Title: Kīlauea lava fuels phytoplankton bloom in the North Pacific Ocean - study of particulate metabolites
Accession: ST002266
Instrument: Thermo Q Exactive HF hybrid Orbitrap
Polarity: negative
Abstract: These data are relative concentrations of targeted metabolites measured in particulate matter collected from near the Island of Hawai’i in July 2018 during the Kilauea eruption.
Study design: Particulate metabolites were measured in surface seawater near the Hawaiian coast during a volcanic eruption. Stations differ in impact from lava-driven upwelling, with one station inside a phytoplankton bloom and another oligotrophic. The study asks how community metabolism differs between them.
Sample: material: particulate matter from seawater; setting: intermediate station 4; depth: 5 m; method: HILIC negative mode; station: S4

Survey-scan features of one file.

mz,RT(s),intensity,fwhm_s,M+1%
198.919,869,1.1e6,18,-
194.228,869,4.3e5,7,-
428.810,869,4.1e5,7,-
96.959,870,2.3e9,27,0
194.927,870,4.0e8,26,0
330.842,870,1.0e7,30,-
292.895,870,1.7e6,15,-
332.838,870,1.6e6,26,-
81.952,870,1.4e6,21,-
178.912,870,6.9e5,17,-
227.781,870,6.7e5,35,-
96.719,870,4.4e5,7,-
314.865,871,7.8e6,27,17
100.959,871,9.1e5,17,-
111.946,871,6.1e5,15,-
560.877,871,4.7e5,10,-
96.941,872,3.1e6,24,-
97.030,872,1.0e6,9,-
97.009,872,7.4e5,9,-
390.863,872,5.1e5,10,-
196.931,874,7.1e6,27,-
176.916,874,6.3e6,26,-
97.047,874,4.5e5,25,-
216.909,875,2.2e6,42,-
316.861,877,2.0e6,26,-
96.994,877,5.5e5,29,-
96.714,878,1.5e6,6,-
174.937,879,2.1e6,46,-
114.935,879,5.4e5,23,-
198.927,880,7.8e5,17,-
428.810,881,4.9e5,7,-
236.884,882,1.8e6,46,-
61.001,882,6.2e5,81,-
232.874,883,1.4e6,46,-
103.998,883,6.8e5,17,-
117.018,883,4.6e5,36,-
96.714,884,2.0e6,9,-
96.934,884,5.2e5,10,-
254.895,887,8.5e5,27,-
60.008,888,1.3e6,549,-
97.958,889,1.0e7,14,-
88.003,889,5.5e5,38,-
139.006,889,4.6e5,28,-
61.115,895,4.7e5,55,-
125.899,898,5.5e5,20,-
60.984,899,5.2e5,11,-
283.264,900,1.1e6,5,-
216.897,900,8.7e5,46,-
61.001,900,6.5e5,23,-
106.040,901,1.2e6,7,-
97.009,902,6.9e5,11,-
61.017,902,4.5e5,7,-
123.901,903,1.1e6,162,-
60.992,905,4.0e8,628,0
96.714,907,4.2e5,7,-
60.983,907,6.6e5,22,-
152.917,908,1.4e6,41,-
136.939,908,8.1e5,55,-
118.941,909,5.2e5,44,-
61.115,909,4.2e5,8,-
90.970,910,1.5e6,13,-
60.983,910,6.2e5,7,-
125.899,910,4.1e5,5,-
212.075,911,5.5e7,629,11
346.872,913,5.1e5,29,-
74.993,919,5.3e5,16,-
348.870,919,4.0e5,36,-
60.983,922,5.6e5,9,-
90.970,923,1.9e6,15,-
60.983,926,6.6e5,14,-
134.894,927,6.5e6,4,-
259.840,927,3.0e6,4,-
196.885,927,3.0e6,4,-
97.958,927,2.4e6,10,-
136.891,927,1.9e6,4,-
179.882,927,1.3e6,4,-
96.977,927,4.1e5,8,-
249.977,928,4.0e5,275,-
88.987,930,1.1e6,19,-
125.899,930,4.0e5,30,-
61.115,935,4.2e5,12,-
61.017,937,4.4e5,19,-
96.969,940,6.6e5,92,-
276.843,941,4.5e5,29,-
60.983,947,6.1e5,8,-
179.882,951,4.7e5,31,-
61.115,951,4.4e5,12,-
196.885,952,2.4e6,38,-
60.983,957,5.7e5,18,-
320.828,958,2.0e6,13,-
318.827,958,1.5e6,14,-
314.830,958,1.3e6,15,-
316.828,958,9.7e5,13,-
322.831,958,9.1e5,14,-
319.829,958,8.2e5,16,-
162.893,958,4.2e5,13,-
322.808,959,5.2e5,13,-
317.828,960,1.4e6,14,-
240.871,960,9.9e5,17,-
238.870,961,7.2e5,14,-
237.871,961,6.8e5,13,-
234.872,961,5.0e5,17,-
242.873,961,3.9e5,17,-
106.040,964,9.3e5,6,-
140.982,970,9.3e5,11,-
194.927,976,1.6e7,4,-
134.894,976,2.4e6,27,-
259.840,976,1.7e6,4,-
196.923,976,1.5e6,4,-
136.891,976,6.7e5,38,-
179.882,976,4.1e5,4,-
116.928,977,4.6e6,64,-
106.040,979,7.9e5,9,-
98.955,980,7.8e5,5,-
60.983,981,5.5e5,15,-
99.925,983,4.1e5,67,-
98.955,985,8.1e5,43,-
194.906,987,1.9e6,39,-
61.115,988,4.4e5,6,-
60.870,988,4.2e5,18,-
117.928,990,5.5e5,66,-
60.983,991,6.3e5,8,-
94.980,997,1.4e6,40,-
60.983,998,5.2e5,11,-
61.115,998,4.1e5,14,-
106.040,999,8.0e5,10,-
194.927,1004,1.1e6,4,-
346.872,1018,4.2e5,27,-
106.040,1019,6.6e5,4,-
135.944,1027,7.6e5,96,-
60.983,1030,6.3e5,29,-
106.040,1030,4.0e5,9,-
60.869,1031,4.3e5,17,-
61.115,1035,4.5e5,18,-
80.964,1037,7.7e5,27,-
94.980,1038,1.3e6,19,-
106.040,1039,5.2e5,4,-
61.114,1040,4.5e5,6,-
99.925,1040,4.4e5,19,-
116.928,1040,6.5e6,16,-
194.906,1040,2.1e6,17,-
209.009,1040,5.3e5,11,11
134.894,1041,1.6e6,14,-
136.891,1041,5.9e5,10,-
117.928,1042,7.3e5,15,-
60.983,1042,6.5e5,25,-
106.040,1046,6.1e5,4,-
61.115,1049,4.0e5,8,-
60.869,1054,4.2e5,22,-
61.115,1067,4.5e5,5,-
106.040,1071,7.6e5,4,-
61.017,1075,4.8e5,5,-
60.983,1084,6.1e5,33,-
94.979,1085,1.3e6,11,-
106.040,1092,1.6e6,4,-
109.040,1092,5.4e5,4,-
83.024,1092,5.0e5,4,-
337.907,1093,8.0e5,246,-
61.115,1093,4.6e5,11,-
60.870,1093,4.3e5,13,-
61.017,1095,4.1e5,4,-
60.983,1098,6.3e5,10,-
60.869,1104,4.6e5,5,-
61.001,1105,5.9e5,10,-
60.983,1107,5.9e5,16,-
166.054,1112,4.2e5,385,-
106.040,1113,1.6e6,4,-
107.035,1113,8.5e5,6,-
83.024,1113,5.9e5,5,-
109.040,1113,5.6e5,8,-
61.017,1113,4.2e5,9,-
68.013,1113,3.9e5,7,-
60.869,1115,4.0e5,10,-
61.115,1117,4.1e5,18,-
106.040,1121,5.4e5,6,-
94.979,1122,1.3e6,33,-
61.017,1128,4.4e5,10,-
60.983,1129,6.2e5,10,-
60.983,1134,5.7e5,6,-
61.114,1135,4.5e5,9,-
238.892,1136,1.3e6,12,-
107.035,1139,5.6e5,7,-
106.040,1145,9.5e5,4,-
61.002,1145,5.2e5,9,-
60.870,1145,4.4e5,10,-
107.035,1145,4.1e5,7,-
60.870,1148,4.4e5,8,-
106.040,1155,6.3e5,5,-
60.983,1155,6.2e5,19,-
61.017,1155,5.6e5,13,-
94.979,1162,1.4e6,32,-
106.040,1162,1.2e6,8,-
109.040,1162,4.2e5,5,-
83.024,1162,4.1e5,6,-
61.115,1167,4.4e5,8,-
106.040,1169,1.3e6,3,-
107.035,1169,5.1e5,6,-
96.959,1171,9.4e5,82,-
60.870,1171,3.9e5,8,-
61.002,1174,5.1e5,7,-
